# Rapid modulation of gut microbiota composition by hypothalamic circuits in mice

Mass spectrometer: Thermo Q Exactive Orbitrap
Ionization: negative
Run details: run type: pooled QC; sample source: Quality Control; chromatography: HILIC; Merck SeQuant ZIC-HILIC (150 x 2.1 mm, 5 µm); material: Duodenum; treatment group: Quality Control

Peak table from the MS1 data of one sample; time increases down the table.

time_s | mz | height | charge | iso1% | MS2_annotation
211 | 195.0517 | 3.9e6 | 1 | 7 |
211 | 149.0466 | 1.4e6 | 1 | 5 |
215 | 61.9883 | 1.0e7 | - | - |
215 | 89.0250 | 8.2e6 | - | - |
215 | 212.0418 | 2.0e6 | 1 | 5 |
215 | 209.0421 | 1.4e6 | 1 | 4 |
215 | 132.8691 | 1.1e6 | - | - |
218 | 92.0077 | 1.9e6 | - | - |
218 | 106.0422 | 1.5e6 | - | - |
218 | 351.0692 | 1.0e6 | 1 | 14 |
218 | 110.0372 | 7.5e5 | - | - |
221 | 146.0293 | 6.3e6 | 1 | 4 |
221 | 117.0206 | 9.8e5 | - | - |
221 | 134.8663 | 7.3e5 | - | - |
225 | 132.8691 | 1.2e6 | - | - |
225 | 150.0362 | 1.2e6 | - | - |
225 | 232.0651 | 1.1e6 | 1 | 7 |
234 | 89.0250 | 6.3e6 | - | - |
247 | 512.2688 | 3.1e7 | 1 | 29 | C26H42NO7S-
251 | 132.9930 | 8.3e5 | 1 | 3 |
254 | 132.8691 | 9.1e5 | - | - |
254 | 212.0028 | 8.6e5 | 1 | 8 | C8H6NO4S-
254 | 515.2672 | 7.7e5 | - | - |
260 | 217.0834 | 2.0e6 | 1 | 8 |
260 | 86.0001 | 1.3e6 | - | - |
260 | 259.0932 | 8.3e5 | - | - |
264 | 312.0949 | 5.4e6 | 1 | 10 |
264 | 68.9958 | 1.1e6 | - | - |
264 | 302.0660 | 1.1e6 | - | - |
267 | 89.0251 | 5.8e6 | - | - |
267 | 254.9816 | 3.9e6 | 1 | 5 | C6H7O9S-
270 | 174.0417 | 3.4e6 | 1 | 6 |
270 | 747.5188 | 1.2e6 | 1 | 50 |
270 | 279.9953 | 1.0e6 | 1 | 10 |
270 | 136.0293 | 9.0e5 | - | - |
273 | 135.0325 | 9.2e7 | 1 | 5 |
273 | 91.0044 | 8.3e7 | 1 | 2 |
273 | 181.0376 | 2.6e6 | 1 | 7 |
273 | 171.0089 | 1.8e6 | 1 | 5 |
276 | 117.0206 | 8.6e5 | - | - |
280 | 212.0418 | 1.3e6 | 1 | 7 |
283 | 185.0230 | 5.5e6 | 1 | 5 |
283 | 149.0466 | 1.3e6 | 1 | 5 |
286 | 86.0001 | 1.2e6 | - | - |
286 | 134.0485 | 8.3e5 | - | - |
290 | 187.0732 | 5.0e6 | 1 | 6 |
290 | 250.0680 | 7.1e5 | 1 | 9 |
293 | 61.9882 | 5.7e6 | - | - |
293 | 147.0311 | 2.9e6 | 1 | 5 |
293 | 226.9969 | 2.7e6 | 1 | 7 |
293 | 132.8691 | 1.1e6 | - | - |
293 | 129.0206 | 7.8e5 | - | - |
296 | 195.0517 | 2.9e6 | 1 | 6 |
296 | 254.0153 | 1.0e6 | 1 | 5 |
296 | 404.1925 | 7.4e5 | 1 | 21 |
296 | 162.8402 | 7.2e5 | - | - |
296 | 160.8430 | 7.1e5 | - | - |
299 | 421.1363 | 7.3e5 | 1 | 21 | C18H21N4O8-
303 | 279.0388 | 8.6e6 | 1 | 9 |
303 | 61.9883 | 4.7e6 | - | - |
303 | 86.0001 | 1.3e6 | - | - |
306 | 289.0677 | 1.3e7 | 1 | 10 |
306 | 243.0623 | 7.7e6 | 1 | 10 |
306 | 306.0579 | 7.2e6 | 1 | 8 |
306 | 395.0958 | 1.7e6 | - | - |
306 | 132.9930 | 8.1e5 | - | - |
309 | 151.0273 | 5.9e7 | 1 | 6 |
309 | 666.3186 | 3.0e6 | 1 | 37 |
309 | 758.3574 | 2.3e6 | 1 | 41 |
309 | 214.0223 | 1.3e6 | - | - |
309 | 303.0594 | 1.2e6 | - | - |
309 | 68.9958 | 1.1e6 | - | - |
309 | 152.0243 | 7.9e5 | - | - |
313 | 91.0043 | 8.7e7 | 1 | 2 |
313 | 173.0100 | 4.4e6 | 1 | 7 |
316 | 173.0575 | 1.0e6 | 1 | 6 |
316 | 86.0000 | 9.9e5 | - | - |
316 | 132.9930 | 8.2e5 | - | - |
326 | 91.0043 | 8.1e7 | - | - |
335 | 91.0043 | 8.1e7 | 1 | 2 |
342 | 514.3245 | 7.5e5 | 1 | 32 |
345 | 514.2848 | 1.1e8 | 1 | 30 | Taurocholic acid, C26H45NO7S [M-H]-
348 | 89.0250 | 2.9e6 | - | - |
348 | 357.0797 | 7.3e5 | - | - |
352 | 500.2680 | 9.7e5 | - | - |
355 | 512.2692 | 5.4e7 | 1 | 30 | C26H42NO7S-
362 | 89.0250 | 3.9e6 | - | - |
362 | 510.2524 | 1.5e6 | 1 | 29 |
362 | 132.8690 | 9.6e5 | - | - |
365 | 91.0044 | 9.5e7 | 1 | 2 |
365 | 487.2366 | 2.6e6 | 1 | 30 |
365 | 226.9968 | 1.8e6 | 1 | 6 |
365 | 254.0153 | 1.6e6 | - | - |
365 | 86.0001 | 9.1e5 | - | - |
365 | 68.9958 | 8.7e5 | - | - |
365 | 160.8430 | 8.1e5 | - | - |
365 | 147.0310 | 7.6e5 | - | - |
365 | 162.8402 | 7.3e5 | - | - |
365 | 175.0257 | 7.2e5 | - | - | C6H7O6-
368 | 61.9882 | 2.8e6 | - | - |
368 | 203.0680 | 2.5e6 | 1 | 9 |
368 | 266.0627 | 1.0e6 | - | - |
368 | 105.0204 | 8.0e5 | - | - |
375 | 209.0672 | 2.9e6 | 1 | 7 |
385 | 514.2848 | 1.1e8 | 1 | 31 |
385 | 91.0043 | 9.9e7 | - | - |
388 | 61.9882 | 1.3e6 | - | - |
391 | 746.5143 | 6.9e5 | 1 | 47 |
398 | 766.5423 | 1.8e6 | 1 | 47 |
405 | 742.5399 | 1.1e6 | 1 | 37 |
408 | 91.0043 | 1.1e8 | - | - |
411 | 514.3246 | 1.9e6 | 1 | 35 |
411 | 514.3170 | 1.1e6 | 1 | 51 |
414 | 514.2848 | 2.9e8 | 1 | 31 |
414 | 128.5744 | 1.2e6 | - | - |
418 | 512.2683 | 2.8e6 | 1 | 29 | C26H42NO7S-
418 | 313.0234 | 1.4e6 | - | - |
424 | 92.0076 | 3.1e6 | - | - |
424 | 132.8691 | 1.3e6 | - | - |
424 | 111.0100 | 9.5e5 | 1 | 7 |
424 | 228.0102 | 9.3e5 | - | - |
424 | 528.2625 | 8.3e5 | 1 | 35 |
424 | 377.0701 | 7.5e5 | - | - |
424 | 134.8661 | 7.4e5 | - | - |
427 | 91.0043 | 1.3e8 | 1 | 2 |
427 | 254.0155 | 2.2e7 | - | - |
427 | 237.0254 | 3.9e6 | 1 | 7 |
427 | 173.0101 | 3.1e6 | 1 | 7 |
427 | 99.0097 | 2.5e6 | 1 | 4 |
427 | 129.0206 | 2.0e6 | 1 | 5 |
427 | 305.0125 | 1.3e6 | 1 | 9 |
427 | 243.1714 | 9.1e5 | 1 | 10 |
427 | 318.9630 | 7.8e5 | - | - |
427 | 86.0001 | 7.1e5 | - | - |
431 | 166.0190 | 4.6e6 | - | - |
431 | 530.2783 | 1.6e6 | 1 | 28 |
431 | 358.0450 | 1.1e6 | - | - |
431 | 68.9958 | 9.5e5 | - | - |
434 | 270.9457 | 2.3e7 | 1 | 6 |
434 | 178.8162 | 7.7e5 | - | - |
437 | 80.9172 | 2.9e6 | - | - |
437 | 495.1182 | 1.3e6 | 1 | 20 |
437 | 288.6193 | 9.5e5 | 2 | 30 |
440 | 331.0342 | 1.0e7 | 1 | 10 |
440 | 139.0083 | 8.1e6 | 1 | 3 |
440 | 89.0250 | 5.5e6 | - | - |
440 | 80.9656 | 3.1e6 | - | - |
440 | 348.0871 | 1.7e6 | 1 | 16 |
440 | 197.0674 | 1.1e6 | - | - |
440 | 151.0623 | 9.0e5 | - | - |
440 | 488.1007 | 8.5e5 | - | - |
444 | 91.0043 | 1.4e8 | - | - |
444 | 267.0734 | 6.0e7 | 1 | 11 |
444 | 313.0789 | 2.5e6 | - | - | C11H13N4O7-
444 | 191.0205 | 8.8e5 | - | - |
447 | 553.1008 | 5.1e6 | 1 | 25 |
447 | 133.0155 | 4.8e6 | 1 | 5 |
447 | 786.5314 | 1.6e6 | 1 | 50 |
447 | 128.9342 | 1.0e6 | 1 | 4 |
447 | 145.0154 | 7.3e5 | - | - |
450 | 89.0251 | 5.6e6 | - | - |
450 | 183.0340 | 3.6e6 | - | - |
450 | 126.9372 | 1.4e6 | - | - |
450 | 375.0604 | 1.2e6 | - | - |
454 | 91.0045 | 1.3e8 | - | - |
454 | 61.9883 | 5.6e6 | - | - |
454 | 530.2783 | 4.0e6 | 1 | 31 |
454 | 117.0206 | 2.4e6 | 1 | 5 |
454 | 142.9997 | 1.3e6 | - | - |
454 | 619.2906 | 8.4e5 | - | - |
454 | 152.0034 | 7.3e5 | - | - |
457 | 226.9969 | 1.9e7 | 1 | 7 |
457 | 124.9927 | 1.9e7 | - | - |
457 | 317.0184 | 5.7e6 | - | - |
457 | 464.3145 | 2.3e6 | - | - |
457 | 301.0234 | 1.5e6 | - | - |
457 | 255.0187 | 1.3e6 | - | - |
457 | 236.0050 | 1.2e6 | 1 | 8 |
457 | 524.2775 | 7.4e5 | - | - |
460 | 436.2833 | 3.1e6 | - | - | C21H43NO6P-
460 | 80.9752 | 7.6e5 | - | - |
463 | 476.2777 | 2.6e6 | 1 | 24 |
463 | 132.8691 | 2.0e6 | - | - |
463 | 134.8663 | 1.1e6 | - | - |
463 | 229.1559 | 9.0e5 | - | - |
467 | 480.3092 | 1.4e7 | 1 | 25 |
467 | 478.2937 | 2.9e6 | 1 | 30 | LPE 18:1, C23H46NO7P [M-H]-
467 | 175.0323 | 1.7e6 | - | - |
467 | 367.0520 | 1.1e6 | - | - |
467 | 174.0178 | 7.7e5 | - | - |
467 | 599.3201 | 7.7e5 | 1 | 39 |
470 | 175.0258 | 4.1e8 | 1 | 7 |
470 | 351.0573 | 4.8e7 | 1 | 12 | C12H15O12-
470 | 238.0207 | 1.3e7 | 1 | 7 |
470 | 452.2780 | 6.6e6 | 1 | 23 | LPE 16:0, C21H44NO7P [M-H]-
470 | 211.0021 | 3.7e6 | 1 | 7 |
470 | 289.0174 | 3.0e6 | 1 | 8 |
470 | 115.0050 | 2.7e6 | - | - |
470 | 61.9881 | 1.8e6 | - | - |
470 | 628.3117 | 1.5e6 | - | - |
